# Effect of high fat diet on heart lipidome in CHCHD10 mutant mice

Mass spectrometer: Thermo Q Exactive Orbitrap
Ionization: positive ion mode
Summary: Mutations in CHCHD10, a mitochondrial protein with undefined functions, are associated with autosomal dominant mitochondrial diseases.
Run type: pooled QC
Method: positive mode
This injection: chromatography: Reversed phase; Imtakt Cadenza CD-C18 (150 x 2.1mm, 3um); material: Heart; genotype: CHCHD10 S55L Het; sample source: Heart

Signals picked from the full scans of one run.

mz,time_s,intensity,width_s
820.7367,1647,1.4e6,9
833.5838,1647,1.4e6,12
601.5182,1647,1.3e6,9
746.5678,1647,1.3e6,9
853.7232,1647,1.3e6,6
855.7386,1647,1.3e6,6
905.7553,1647,1.2e6,6
926.8137,1647,1.1e6,9
816.6450,1647,1.1e6,9
930.8452,1647,1.1e6,9
924.7985,1647,1.0e6,9
817.6089,1647,1.0e6,6
928.8284,1647,9.6e5,9
843.6824,1647,9.5e5,7
919.7128,1647,9.4e5,7
922.7835,1647,9.1e5,6
801.6822,1647,8.9e5,9
893.6978,1647,8.8e5,6
867.6824,1647,7.0e5,7
802.6297,1647,6.6e5,9
896.7672,1647,6.3e5,6
829.7963,1647,6.0e5,6
827.7079,1647,5.8e5,6
794.7214,1647,5.8e5,6
950.8139,1647,5.6e5,6
842.6685,1647,5.4e5,6
877.7253,1647,5.3e5,6
662.5701,1647,5.3e5,10
799.6685,1647,5.2e5,10
952.8288,1647,5.2e5,7
947.7432,1647,4.8e5,7
610.5396,1647,4.8e5,12
565.5657,1647,4.7e5,11
643.5257,1647,4.7e5,7
811.6644,1647,4.5e5,13
659.4998,1647,4.5e5,10
841.6686,1647,4.4e5,7
948.7988,1647,4.4e5,7
851.7053,1647,4.4e5,6
945.7275,1647,4.3e5,6
870.7507,1647,4.2e5,6
773.6511,1647,4.1e5,10
791.6249,1647,4.0e5,10
903.7429,1647,3.9e5,6
633.4845,1647,3.8e5,9
844.7352,1647,3.8e5,4
949.7574,1647,3.8e5,6
734.5674,1652,8.1e6,6
808.5822,1652,7.6e6,7
748.5255,1652,3.3e6,6
792.5508,1652,3.2e6,6
764.5204,1652,2.8e6,5
766.5346,1652,2.7e6,6
792.5872,1652,2.3e6,6
768.5515,1652,2.0e6,9
716.5204,1652,2.0e6,7
790.5360,1652,1.9e6,6
742.5362,1652,1.8e6,6
790.5708,1652,1.8e6,4
772.5828,1652,1.8e6,7
780.5496,1652,1.8e6,6
790.6210,1652,1.7e6,10
740.5205,1652,1.5e6,6
744.5519,1652,1.4e6,9
832.5819,1652,1.3e6,8
766.5719,1652,1.3e6,7
627.5334,1652,1.2e6,6
814.6884,1652,1.1e6,10
768.5873,1652,9.1e5,6
759.6353,1652,8.9e5,10
638.5705,1652,8.7e5,11
577.5179,1652,8.6e5,10
814.5586,1652,7.2e5,4
816.5727,1652,6.9e5,8
603.5339,1652,6.8e5,10
796.5809,1652,6.8e5,6
815.6311,1652,6.7e5,11
856.5786,1652,6.4e5,4
756.5514,1652,5.9e5,7
796.5228,1652,5.9e5,7
785.6505,1652,5.7e5,9
636.5552,1652,5.6e5,11
840.5719,1652,5.5e5,6
838.5565,1652,5.4e5,7
812.5429,1652,5.4e5,6
887.5621,1652,5.3e5,6
776.5546,1652,5.0e5,9
718.5343,1652,4.7e5,6
537.5347,1652,4.5e5,10
629.5467,1652,4.5e5,7
798.5959,1652,4.1e5,8
612.5554,1652,3.9e5,11
752.5569,1652,3.9e5,11
904.5888,1653,2.0e6,6
806.5675,1655,6.3e6,4
703.5735,1655,2.3e6,4
732.5524,1655,9.9e5,7
836.5432,1655,8.9e5,8
804.5494,1655,4.1e5,7
524.3710,1661,4.8e5,3
